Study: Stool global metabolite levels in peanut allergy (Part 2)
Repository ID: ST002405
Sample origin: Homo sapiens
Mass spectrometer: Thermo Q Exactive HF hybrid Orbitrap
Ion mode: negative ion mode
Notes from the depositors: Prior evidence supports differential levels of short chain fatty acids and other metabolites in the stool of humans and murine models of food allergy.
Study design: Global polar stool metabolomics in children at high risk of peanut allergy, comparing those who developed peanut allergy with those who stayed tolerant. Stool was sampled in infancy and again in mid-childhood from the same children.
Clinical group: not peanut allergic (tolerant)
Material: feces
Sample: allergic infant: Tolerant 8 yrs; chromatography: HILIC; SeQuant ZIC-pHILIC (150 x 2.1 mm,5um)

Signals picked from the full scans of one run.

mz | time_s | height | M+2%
182.012 | 808 | 3.7e4 | -
247.130 | 809 | 7.7e4 | -
217.119 | 811 | 7.7e4 | -
245.125 | 811 | 6.4e4 | -
217.035 | 811 | 5.6e4 | -
139.003 | 813 | 7.2e4 | -
152.951 | 813 | 6.3e4 | -
96.976 | 813 | 4.1e4 | -
153.019 | 813 | 3.8e4 | -
191.019 | 814 | 1.2e5 | -
300.072 | 814 | 4.9e4 | -
115.039 | 814 | 4.0e4 | -
69.033 | 814 | 3.9e4 | -
80.964 | 816 | 4.0e4 | -
94.963 | 816 | 3.3e4 | -
91.039 | 817 | 5.1e4 | -
129.055 | 817 | 3.7e4 | -
89.008 | 817 | 3.7e4 | -
174.968 | 818 | 8.8e4 | -
117.018 | 818 | 4.7e4 | -
181.014 | 818 | 3.7e4 | -
115.039 | 818 | 3.6e4 | -
469.204 | 820 | 3.6e4 | -
227.023 | 821 | 6.0e4 | -
93.000 | 821 | 3.7e4 | -
94.963 | 822 | 4.1e4 | -
146.045 | 822 | 4.1e4 | -
131.034 | 822 | 3.8e4 | -
299.136 | 822 | 3.5e4 | -
317.146 | 828 | 9.7e4 | -
225.051 | 828 | 4.5e4 | -
285.132 | 829 | 8.1e4 | -
157.134 | 829 | 5.8e4 | -
89.008 | 829 | 3.8e4 | -
115.039 | 831 | 3.3e4 | -
76.969 | 832 | 5.9e4 | -
129.055 | 832 | 3.4e4 | -
141.507 | 833 | 1.6e5 | -
246.989 | 833 | 7.6e4 | -
96.976 | 833 | 4.3e4 | -
206.997 | 833 | 4.1e4 | -
123.901 | 833 | 3.8e4 | -
258.029 | 833 | 3.5e4 | -
111.999 | 834 | 2.2e5 | -
80.011 | 834 | 7.4e4 | -
247.046 | 834 | 4.7e4 | -
215.011 | 834 | 4.1e4 | -
98.966 | 834 | 3.8e4 | -
101.023 | 836 | 4.9e4 | -
129.055 | 836 | 4.4e4 | -
234.989 | 836 | 3.8e4 | -
98.024 | 836 | 3.8e4 | -
135.044 | 836 | 3.7e4 | -
212.952 | 836 | 3.7e4 | -
128.071 | 836 | 3.4e4 | -
105.999 | 837 | 1.0e5 | -
91.039 | 837 | 4.6e4 | -
89.038 | 837 | 4.2e4 | -
105.935 | 838 | 4.5e4 | -
143.071 | 838 | 3.5e4 | -
123.901 | 840 | 3.4e4 | -
115.039 | 840 | 3.3e4 | -
117.018 | 842 | 5.4e4 | -
94.996 | 844 | 3.9e4 | -
128.071 | 844 | 3.4e4 | -
146.965 | 845 | 7.1e4 | -
96.976 | 845 | 3.8e4 | -
96.976 | 849 | 4.0e4 | -
101.023 | 852 | 3.9e4 | -
149.009 | 853 | 1.7e5 | -
180.958 | 853 | 7.4e4 | -
246.930 | 853 | 4.5e4 | -
156.943 | 855 | 1.1e5 | -
188.993 | 855 | 6.8e4 | -
228.932 | 855 | 6.7e4 | -
203.056 | 855 | 4.5e4 | -
115.039 | 856 | 3.4e4 | -
89.039 | 856 | 3.4e4 | -
95.979 | 857 | 9.5e4 | -
126.977 | 857 | 7.3e4 | -
146.965 | 860 | 1.2e5 | -
254.964 | 860 | 5.6e4 | -
172.957 | 861 | 1.9e5 | -
94.963 | 861 | 3.8e4 | -
122.967 | 862 | 1.1e5 | -
128.035 | 862 | 3.3e4 | -
96.976 | 864 | 4.5e4 | -
94.997 | 864 | 3.5e4 | -
241.002 | 865 | 1.1e5 | 6
94.963 | 865 | 3.6e4 | -
91.039 | 866 | 4.9e4 | -
117.018 | 869 | 4.8e4 | -
236.023 | 869 | 4.8e4 | -
89.008 | 869 | 3.9e4 | -
154.014 | 870 | 5.6e4 | -
253.002 | 871 | 6.5e4 | -
143.107 | 874 | 1.7e5 | -
122.967 | 874 | 1.1e5 | -
93.000 | 874 | 4.5e4 | -
89.038 | 874 | 3.8e4 | -
